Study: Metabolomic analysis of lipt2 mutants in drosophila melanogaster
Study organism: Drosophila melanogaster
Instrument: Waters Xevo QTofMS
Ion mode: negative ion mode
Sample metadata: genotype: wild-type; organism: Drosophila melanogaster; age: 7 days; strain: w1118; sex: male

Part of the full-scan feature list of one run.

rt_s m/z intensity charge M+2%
166 147.065 5.3e2 - -
171 156.993 4.3e1 - -
173 203.082 1.7e1 - -
182 421.075 1.6e1 - -
187 202.990 3.0e1 - -
189 260.033 4.5e1 - -
192 127.001 6.6e1 - -
192 112.985 2.8e1 - -
193 142.972 2.6e1 - -
194 202.986 3.6e1 - -
195 119.033 3.3e1 - -
198 202.984 3.7e1 - -
203 202.988 3.9e1 - -
206 117.018 5.3e2 1 -
206 73.029 5.9e1 - -
206 99.008 1.7e1 - -
210 119.031 3.4e1 - -
213 119.035 3.6e1 - -
213 112.982 2.5e1 - -
218 156.990 5.8e1 - -
219 347.041 3.4e1 - -
220 137.024 3.0e1 - -
222 217.004 1.1e2 - -
222 202.987 3.9e1 - -
224 202.991 3.2e1 - -
226 192.066 1.7e2 1 -
226 194.082 2.7e1 - -
226 240.968 1.9e1 - -
233 240.973 1.8e1 - -
234 127.001 6.5e1 - -
236 202.990 3.4e1 - -
239 142.975 1.7e1 - -
240 156.993 5.2e1 - -
241 142.978 2.4e1 - -
243 156.989 6.3e1 - -
245 662.102 5.5e2 1 7
245 540.056 1.5e2 - -
245 133.013 1.0e3 1 1
245 115.003 1.4e2 - -
245 796.120 3.2e1 - -
247 760.080 1.8e1 - -
248 240.969 1.8e1 - -
249 356.137 3.0e1 - -
250 217.001 9.7e1 - -
252 202.985 3.3e1 - -
255 156.991 6.0e1 - -
256 147.028 2.4e1 - -
257 202.988 3.9e1 - -
259 142.977 2.4e1 - -
259 142.021 1.7e1 - -
261 240.974 2.0e1 - -
270 112.986 3.6e2 1 -
270 68.998 5.8e1 - -
273 142.975 2.6e1 - -
275 202.991 3.5e1 - -
276 156.991 5.9e1 - -
279 202.986 4.2e1 - -
281 156.030 3.5e1 - -
281 272.013 2.4e1 - -
282 174.040 2.1e3 1 -
282 114.019 9.2e1 - -
282 130.051 5.0e1 - -
282 88.041 2.3e1 - -
282 115.005 1.9e1 - -
287 202.989 3.7e1 - -
293 190.053 6.0e1 - -
294 145.014 3.2e2 - -
294 101.024 1.4e2 - -
294 117.019 4.2e1 - -
294 71.014 2.5e1 - -
294 172.833 1.9e1 - -
294 115.003 2.6e2 - -
294 188.056 1.6e2 - -
294 142.979 2.0e1 - -
298 112.984 2.9e1 - -
299 142.974 1.7e1 - -
301 112.988 2.7e1 - -
303 484.952 1.9e1 - -
306 172.833 2.3e1 - -
307 96.961 1.7e2 - -
310 184.985 5.5e1 - -
311 202.989 3.3e1 - -
314 142.972 1.9e1 - -
315 202.987 4.8e1 - -
315 112.982 2.2e1 - -
319 611.147 2.7e2 1 16
319 633.126 3.4e1 - -
321 649.101 2.1e1 - -
322 135.029 4.9e1 - -
323 338.987 7.8e1 - -
326 96.962 1.7e1 - -
327 688.059 1.8e2 - -
327 343.520 4.5e1 - -
329 142.972 1.9e1 - -
330 350.050 3.8e1 - -
331 350.045 3.3e1 - -
332 156.990 7.3e1 - -
337 142.973 1.9e1 - -
341 191.018 1.8e3 1 -
341 111.007 2.5e2 1 -
341 173.008 7.6e1 - -
341 191.267 4.7e1 - -
341 87.008 2.1e1 - -
341 603.001 1.7e1 - -
342 565.051 2.9e2 1 -
344 78.958 3.1e1 - -
345 166.972 4.5e1 - -
346 142.977 1.8e1 - -
348 170.830 2.1e1 - -
349 606.078 3.2e2 1 -
350 628.056 2.8e1 1 -
354 202.986 4.7e1 - -
356 142.972 2.0e1 - -
362 202.984 4.7e1 - -
366 156.990 6.3e1 - -
366 142.975 2.4e1 - -
367 202.990 4.0e1 - -
372 173.008 2.7e1 - -
372 129.018 2.1e1 - -
373 142.021 1.9e1 - -
375 156.990 7.1e1 - -
376 119.035 3.8e1 - -
381 202.989 3.6e1 - -
383 142.017 1.6e1 - -
385 202.985 4.9e1 - -
388 156.990 8.5e1 - -
394 127.001 8.5e1 - -
395 202.987 4.7e1 - -
400 218.006 1.6e1 - -
407 143.031 2.0e1 - -
408 154.088 1.6e1 - -
409 426.025 6.1e1 - -
413 218.005 1.7e1 - -
413 129.093 1.6e1 - -
418 142.975 2.6e1 - -
421 202.985 3.9e1 - -
423 129.090 2.1e1 - -
432 142.976 2.3e1 - -
433 217.003 1.3e2 - -
434 240.970 1.7e1 - -
437 156.989 7.0e1 - -
443 188.971 2.3e1 - -
446 155.071 2.6e1 - -
451 119.035 4.1e1 - -
455 111.081 1.6e1 - -
462 155.071 3.8e1 - -
468 202.988 5.1e1 - -
471 155.070 6.0e1 1 -
471 244.154 2.8e1 - -
471 173.083 1.9e1 - -
471 111.082 2.1e1 - -
473 156.991 7.1e1 - -
477 142.976 2.4e1 - -
478 127.001 9.3e1 - -
487 142.016 1.9e1 - -
489 579.027 2.6e1 - -
492 157.086 8.1e1 - -
495 202.987 4.6e1 - -
495 217.003 1.3e2 - -
499 156.990 8.6e1 - -
503 482.963 7.0e1 - -
504 238.893 1.3e2 - -
508 119.036 3.9e1 - -
509 119.033 3.9e1 - -
509 521.987 1.2e2 1 -
516 142.019 1.9e1 - -
524 142.975 2.8e1 - -
525 127.001 9.0e1 - -
525 112.985 4.2e1 - -
526 141.016 2.7e2 - -
527 202.986 5.0e1 - -
527 142.972 1.8e1 - -
530 603.959 6.0e1 - -
530 313.212 5.8e1 - -
532 506.384 2.2e2 - -
532 527.973 1.8e2 - -
532 524.962 4.5e1 - -
532 506.609 2.9e1 - -
532 427.025 1.8e1 - -
532 505.989 4.4e3 1 5
533 78.959 1.6e1 - -
535 543.946 8.2e1 - -
535 191.020 5.1e1 1 -
541 618.919 2.2e1 - -
541 558.899 2.6e1 - -
544 744.089 6.1e1 - -
551 112.985 4.0e1 - -
551 142.975 2.7e1 - -
560 202.988 5.3e1 - -
560 142.022 1.6e1 - -
563 217.003 1.4e2 - -
571 505.986 1.7e1 - -
571 142.022 1.6e1 - -
573 709.767 2.6e1 1 -
574 135.045 3.5e1 - -
574 188.972 1.6e1 - -
574 135.042 3.7e1 - -
574 142.018 2.4e1 - -
590 202.986 4.5e1 - -
593 119.034 4.4e1 - -
